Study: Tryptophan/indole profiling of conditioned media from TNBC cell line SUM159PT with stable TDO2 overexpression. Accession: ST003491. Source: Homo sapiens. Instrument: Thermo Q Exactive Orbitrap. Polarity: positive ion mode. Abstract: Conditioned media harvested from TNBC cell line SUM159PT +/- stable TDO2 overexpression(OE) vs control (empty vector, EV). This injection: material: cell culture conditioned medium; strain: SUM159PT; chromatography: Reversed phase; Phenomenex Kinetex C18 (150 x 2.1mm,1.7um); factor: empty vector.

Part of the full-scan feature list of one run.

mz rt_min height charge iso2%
370.175 0.67 1.2e5 - -
176.103 0.67 6.8e4 - -
499.032 0.67 5.0e4 - -
381.046 0.67 2.9e5 - -
380.969 0.67 2.2e5 - -
200.906 0.67 1.6e5 - -
204.140 0.67 1.3e5 - -
311.983 0.67 1.1e5 - -
227.125 0.67 1.0e5 - -
97.028 0.67 9.9e4 - -
292.155 0.67 9.6e4 - -
333.964 0.67 9.4e4 - -
203.062 0.67 8.3e4 - -
247.058 0.67 8.2e4 - -
342.847 0.67 8.1e4 - -
181.008 0.67 5.4e4 - -
297.967 0.67 4.7e4 - -
165.076 0.67 4.6e4 - -
173.042 0.67 4.5e4 - -
98.060 0.67 4.2e4 - -
204.086 0.67 4.1e4 - -
163.060 0.68 2.8e5 - -
485.063 0.68 2.0e5 - -
359.064 0.68 1.6e5 - -
501.005 0.68 9.6e4 - -
219.047 0.68 9.3e4 - -
522.987 0.68 8.6e4 - -
543.022 0.68 5.1e4 - -
138.052 0.68 5.2e5 - -
262.906 0.68 4.7e5 - -
325.112 0.68 3.3e5 1 -
85.028 0.68 2.6e5 - -
145.050 0.68 2.5e5 - -
343.123 0.68 2.4e5 - -
261.037 0.68 2.2e5 - -
127.039 0.68 1.7e5 - -
183.086 0.68 1.7e5 - -
159.051 0.68 1.6e5 - -
320.865 0.68 1.5e5 - -
129.066 0.68 1.3e5 - -
203.015 0.68 1.1e5 - -
360.149 0.68 1.0e5 - -
124.937 0.68 9.8e4 - -
240.924 0.68 9.3e4 - -
284.888 0.68 9.0e4 - -
158.922 0.68 8.5e4 - -
325.027 0.68 5.9e4 - -
290.001 0.68 5.6e4 - -
310.113 0.68 5.0e4 - -
159.083 0.68 4.9e4 - -
154.059 0.68 4.8e4 - -
304.046 0.68 4.2e4 - -
300.992 0.68 3.9e4 - -
519.100 0.68 3.2e4 - -
235.092 0.68 3.1e4 - -
269.039 0.68 2.9e4 - -
224.058 0.69 7.3e4 - -
121.072 0.69 7.3e4 - -
84.057 0.69 5.5e4 - -
253.085 0.69 4.9e4 - -
282.064 0.69 4.9e4 - -
214.051 0.69 4.8e4 - -
162.076 0.69 4.6e4 - -
382.865 0.69 7.1e4 - -
229.129 0.69 5.5e4 - -
79.042 0.69 3.4e4 - -
309.137 0.70 1.1e5 - -
415.032 0.70 8.9e4 - -
98.987 0.70 8.7e4 - -
181.033 0.70 5.8e4 - -
427.094 0.70 5.8e4 - -
160.097 0.70 4.8e4 - -
196.961 0.70 4.4e4 - -
133.074 0.70 3.3e4 - -
278.880 0.70 3.0e4 - -
126.953 0.70 2.9e4 - -
179.048 0.70 2.1e4 - -
131.090 0.70 1.9e4 - -
354.169 0.71 5.5e5 1 -
339.037 0.71 4.8e5 1 -
102.128 0.71 2.6e5 - -
148.133 0.71 1.6e5 - -
361.019 0.71 1.5e5 - -
120.966 0.71 1.4e5 - -
100.988 0.71 1.1e5 - -
98.981 0.71 9.3e4 - -
367.991 0.71 9.3e4 - -
162.050 0.71 8.7e4 - -
437.014 0.71 7.2e4 - -
231.133 0.71 6.8e4 - -
217.082 0.71 6.6e4 - -
139.050 0.71 5.8e4 - -
217.104 0.71 5.3e4 - -
178.071 0.71 5.3e4 - -
389.972 0.71 4.9e4 - -
194.096 0.71 4.7e4 - -
188.074 0.71 4.4e4 - -
127.075 0.71 4.3e4 - -
458.996 0.71 4.3e4 - -
201.052 0.71 4.2e4 - -
